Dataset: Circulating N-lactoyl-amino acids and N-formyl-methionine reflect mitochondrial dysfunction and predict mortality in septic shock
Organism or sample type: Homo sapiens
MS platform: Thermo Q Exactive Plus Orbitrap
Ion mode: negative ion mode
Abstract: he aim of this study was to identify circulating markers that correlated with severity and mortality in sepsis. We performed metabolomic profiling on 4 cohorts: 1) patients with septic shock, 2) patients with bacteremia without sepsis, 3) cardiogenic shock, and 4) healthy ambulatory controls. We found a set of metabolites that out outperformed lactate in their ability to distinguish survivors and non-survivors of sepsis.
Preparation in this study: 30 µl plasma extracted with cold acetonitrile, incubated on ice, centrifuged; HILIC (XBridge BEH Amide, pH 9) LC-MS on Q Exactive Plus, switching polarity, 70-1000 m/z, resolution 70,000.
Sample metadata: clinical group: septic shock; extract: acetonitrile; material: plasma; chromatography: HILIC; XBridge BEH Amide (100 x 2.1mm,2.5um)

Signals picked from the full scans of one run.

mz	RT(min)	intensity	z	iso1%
179.058	1.82	4.6e6	1	7
114.020	1.84	1.9e6	1	5
87.009	1.86	6.4e6	1	4
90.019	1.86	2.5e6	-	-
407.135	1.86	1.8e6	1	22
211.084	1.88	3.5e6	1	8
254.982	1.94	1.5e7	1	7
115.040	1.96	1.6e7	1	6
89.025	2.05	4.0e6	-	-
165.056	2.05	3.6e6	1	10
379.016	2.05	3.1e6	1	13
78.919	2.05	2.2e6	-	-
159.103	2.07	2.4e6	1	9
80.917	2.09	9.4e6	-	-
89.025	2.15	5.2e6	1	4
189.004	2.17	1.7e7	1	7
78.919	2.17	8.8e6	-	-
117.019	2.17	7.4e6	1	5
268.930	2.17	3.4e6	1	7
101.025	2.19	4.8e6	-	-
161.009	2.19	4.5e6	-	-
72.993	2.19	3.0e6	1	2
121.030	2.19	1.5e6	1	8
80.917	2.20	1.1e7	-	-
78.919	2.20	9.0e6	-	-
100.004	2.20	1.6e6	1	4
151.051	2.22	7.6e6	1	8
211.073	2.22	4.6e6	1	14
101.025	2.30	7.2e6	1	5
112.015	2.30	3.6e6	1	3
107.051	2.30	1.7e6	-	-
554.347	2.32	2.6e6	1	29
267.124	2.34	2.3e6	1	15
101.061	2.34	1.5e6	-	-
194.046	2.36	1.6e7	1	10
131.071	2.36	7.0e6	1	6
204.067	2.38	1.5e6	1	11
101.061	2.40	1.6e6	-	-
485.040	2.48	1.5e6	1	22
94.981	2.52	2.1e6	-	-
255.631	2.54	2.0e6	2	31
405.119	2.57	1.8e7	1	23
165.042	2.57	9.1e6	1	7
115.040	2.57	7.4e6	1	6
393.119	2.57	6.3e6	1	21
75.009	2.57	5.6e6	1	3
295.046	2.57	2.8e6	1	16
295.015	2.57	2.7e6	-	-
236.093	2.57	2.5e6	1	13
328.162	2.57	1.8e6	2	30
169.065	2.57	1.5e6	1	13
250.031	2.59	7.8e6	1	13
90.019	2.59	6.8e6	-	-
94.981	2.59	3.4e6	-	-
317.010	2.59	3.3e6	1	13
172.958	2.59	3.1e6	-	-
147.011	2.59	2.2e6	-	-
288.620	2.59	1.7e6	2	36
295.028	2.60	4.6e8	1	15
87.009	2.60	4.7e7	1	7
75.009	2.60	6.6e6	1	2
192.067	2.60	3.7e6	1	12
215.071	2.60	3.6e6	1	13
206.082	2.60	3.3e6	1	12
325.039	2.60	3.1e6	1	17
103.004	2.60	2.9e6	1	4
218.031	2.60	1.9e6	1	10
202.109	2.60	1.8e6	1	12
269.151	2.60	1.6e6	1	13
127.999	2.60	1.6e6	1	5
116.929	2.60	1.5e6	-	-
389.197	2.60	1.4e6	1	23
155.002	2.60	1.2e6	-	-
149.028	2.62	4.6e6	1	7
197.068	2.62	4.4e6	1	7
232.029	2.62	2.1e6	1	12
407.099	2.62	1.8e6	1	32
505.033	2.62	1.6e6	1	22
245.093	2.64	4.2e7	1	15
90.019	2.64	4.0e7	-	-
295.042	2.64	2.6e6	1	16
318.102	2.66	1.3e6	1	12
88.013	2.70	2.3e6	-	-
103.004	2.70	1.7e6	-	-
75.009	2.72	1.7e6	-	-
99.009	2.74	1.4e6	-	-
140.047	2.76	3.3e6	1	5
226.997	2.76	2.2e6	1	7
184.036	2.76	2.0e6	-	-
87.009	2.80	3.8e7	-	-
90.019	2.82	1.6e7	-	-
117.056	2.86	5.5e7	1	5
487.055	2.86	2.6e6	1	20
140.047	2.98	2.5e6	-	-
131.071	3.00	3.1e6	1	7
141.017	3.12	3.8e6	1	5
383.047	3.16	2.3e6	1	15
135.031	3.20	1.5e7	1	5
191.020	3.22	7.6e7	1	7
129.019	3.22	5.6e7	1	6
279.039	3.22	3.1e7	1	10
85.030	3.22	4.2e6	1	5
134.895	3.22	3.1e6	-	-
171.008	3.22	2.1e6	1	5
144.045	3.22	1.3e6	-	-
286.925	3.22	1.3e6	1	4
188.035	3.24	6.4e6	1	10
177.023	3.24	3.8e6	1	7
238.049	3.24	3.1e6	1	9
112.052	3.26	7.1e7	1	4
178.051	3.28	2.2e7	1	10
226.997	3.28	9.9e6	1	8
92.928	3.28	8.1e6	-	-
267.109	3.28	2.4e6	1	10
197.068	3.28	1.3e6	1	8
96.970	3.28	1.2e6	-	-
243.064	3.30	1.9e7	1	9
148.028	3.30	1.7e7	1	5
117.019	3.30	8.0e6	1	5
221.030	3.30	7.2e6	1	9
255.135	3.30	6.0e6	1	13
99.009	3.30	2.2e6	-	-
149.045	3.30	2.1e6	1	6
239.093	3.30	2.1e6	1	11
181.051	3.32	5.3e7	1	10
89.025	3.32	8.7e6	1	4
193.062	3.32	3.2e6	1	11
176.039	3.32	2.3e6	-	-
294.993	3.32	2.3e6	1	5
71.014	3.32	2.2e6	1	4
217.027	3.32	1.4e6	1	15
89.025	3.34	8.4e6	1	4
92.928	3.34	7.7e6	-	-
391.104	3.34	2.1e6	1	23
197.046	3.34	2.0e6	1	8
397.150	3.34	1.7e6	1	23
190.054	3.34	1.6e6	1	10
164.058	3.34	1.6e6	1	8
281.055	3.40	3.0e7	1	10
245.078	3.40	1.3e6	1	10
157.037	3.46	3.4e6	1	4
305.055	3.48	2.5e6	1	12
215.015	3.56	1.3e6	1	7
243.135	3.64	6.6e6	1	12
236.034	3.64	4.0e6	2	21
241.120	3.66	2.1e7	1	12
92.035	3.66	2.7e6	-	-
103.040	3.68	5.5e6	-	-
263.104	3.70	1.7e8	1	14
197.068	3.70	8.1e6	1	8
145.062	3.70	7.0e6	1	7
299.080	3.70	4.8e6	1	15
264.101	3.70	1.2e6	-	-
106.059	3.72	6.1e6	-	-
283.082	3.72	5.8e6	1	14
101.024	3.72	3.1e6	-	-
222.077	3.72	2.8e6	1	12
166.018	3.72	2.8e6	1	6
196.029	3.72	2.0e6	-	-
102.020	3.72	1.7e6	1	8
124.991	3.74	7.1e7	1	2
215.073	3.74	2.2e7	1	9
218.092	3.74	1.1e7	1	8
214.077	3.74	5.1e6	-	-
104.044	3.74	4.8e6	1	3
151.026	3.74	4.6e6	1	6
183.139	3.74	3.0e6	1	11
75.009	3.74	2.9e6	1	3
147.066	3.74	2.9e6	-	-
217.096	3.74	2.6e6	-	-
145.014	3.74	2.4e6	-	-
152.002	3.74	1.9e6	-	-
208.062	3.74	1.7e6	-	-
151.007	3.74	1.6e6	-	-
107.062	3.74	1.4e6	1	15
237.025	3.74	1.4e6	-	-
94.981	3.74	1.3e6	-	-
221.111	3.74	1.3e6	-	-
144.067	3.74	1.3e6	-	-
89.025	3.76	5.2e6	-	-
92.035	3.76	3.7e6	-	-
300.040	3.76	3.5e6	1	9
231.992	3.76	3.1e6	-	-
180.034	3.76	3.0e6	1	5
567.172	3.76	1.6e6	1	30
326.088	3.76	1.5e6	1	14
195.033	3.76	1.4e6	-	-
101.025	3.78	6.8e7	1	6
128.047	3.78	1.5e6	-	-
194.046	3.80	5.4e6	1	9
230.997	3.80	3.4e6	1	7
92.928	3.81	9.1e6	-	-
94.925	3.81	6.7e6	-	-
225.024	3.81	5.9e6	1	3
274.003	3.81	3.7e6	1	10
233.084	3.81	2.7e6	1	10
224.028	3.81	1.5e6	-	-
345.156	3.81	1.4e6	1	16
85.005	3.81	1.3e6	-	-
216.981	3.83	4.9e7	1	7
